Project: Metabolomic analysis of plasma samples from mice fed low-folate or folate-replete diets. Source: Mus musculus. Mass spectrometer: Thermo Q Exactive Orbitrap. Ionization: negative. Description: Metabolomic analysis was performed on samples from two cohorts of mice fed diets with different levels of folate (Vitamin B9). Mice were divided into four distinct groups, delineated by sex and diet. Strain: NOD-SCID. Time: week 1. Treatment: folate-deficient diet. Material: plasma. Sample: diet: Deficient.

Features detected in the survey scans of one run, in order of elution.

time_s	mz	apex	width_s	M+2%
243	132.045	2.6e5	9	-
243	423.091	1.9e5	17	-
243	559.119	1.2e5	14	-
243	249.959	6.3e4	11	-
243	489.942	6.3e4	12	-
243	226.049	5.3e4	13	-
243	195.114	5.1e4	32	-
243	116.051	5.0e4	15	-
243	470.071	4.9e4	8	-
243	131.038	4.8e4	13	-
243	472.141	4.7e4	15	-
243	200.174	4.0e4	56	-
243	186.056	3.9e4	15	-
243	442.130	3.8e4	7	-
245	463.946	1.5e5	19	-
245	273.977	8.0e4	15	-
245	483.066	6.3e4	11	-
245	221.183	3.7e4	184	-
245	465.943	3.7e4	8	-
245	77.039	3.3e4	17	-
246	425.013	7.5e4	9	-
246	213.994	5.7e4	15	-
246	96.985	5.4e4	97	-
246	468.977	4.0e4	8	-
247	107.050	2.3e5	19	-
247	507.953	9.3e4	13	-
247	81.953	5.3e4	9	-
247	172.098	4.6e4	33	-
247	560.122	3.9e4	15	-
248	165.056	1.6e5	19	-
248	464.947	3.8e4	15	-
249	211.918	8.7e4	5	-
249	385.968	7.9e4	19	-
249	219.172	3.9e4	71	-
250	201.018	3.9e4	15	-
250	106.043	3.5e4	13	-
250	180.067	3.4e4	34	-
250	390.124	3.3e4	18	-
252	115.040	3.5e5	18	-
253	223.081	7.5e4	21	-
253	259.130	4.7e4	38	-
254	148.907	2.3e5	5	-
254	104.044	5.8e4	20	-
254	346.109	3.8e4	44	-
255	353.001	8.8e4	15	-
255	164.987	7.9e4	11	-
255	207.088	5.5e4	23	-
255	172.992	3.9e4	23	-
255	121.052	3.7e4	83	-
255	827.075	3.4e4	22	-
258	148.907	3.3e5	10	-
258	178.881	1.3e5	8	-
258	180.879	6.4e4	8	-
259	131.072	1.3e5	32	-
259	188.093	9.7e4	26	-
259	111.009	5.5e4	17	-
259	396.043	3.6e4	14	-
260	225.088	5.1e4	23	-
261	112.041	3.4e5	21	-
261	137.036	8.6e4	21	-
262	200.003	9.8e4	13	-
263	158.083	4.8e4	29	-
263	380.907	3.9e4	97	-
263	188.940	3.3e4	50	-
265	342.168	4.0e4	45	-
267	223.076	7.2e4	42	-
267	181.018	3.6e4	16	-
268	387.142	8.7e4	26	-
268	227.129	4.6e4	63	-
269	298.914	9.6e4	52	-
269	338.137	4.5e4	33	-
272	167.047	4.8e4	31	-
272	440.873	3.5e4	83	-
272	273.048	3.3e4	25	-
272	275.936	3.2e4	98	-
273	185.013	6.5e4	13	-
273	257.078	4.0e4	16	-
273	349.045	3.8e4	30	-
274	215.104	1.9e5	29	-
274	293.116	1.6e5	59	-
274	195.034	7.0e4	19	-
274	478.033	3.8e4	25	-
275	400.055	2.3e5	30	-
275	150.018	4.3e4	24	-
277	371.144	9.5e4	16	-
277	240.086	5.8e4	25	-
278	348.043	3.4e5	27	-
278	276.932	1.0e5	184	-
278	399.059	6.0e4	30	-
279	256.156	1.7e5	14	-
279	202.073	1.0e5	19	-
279	99.009	6.7e4	26	-
280	164.058	6.0e4	18	-
280	385.166	5.1e4	19	-
280	472.974	3.8e4	24	-
280	213.150	3.7e4	39	-
280	112.972	3.7e4	13	-
281	155.002	1.1e5	16	-
281	392.069	1.0e5	31	-
281	162.961	3.2e4	122	-
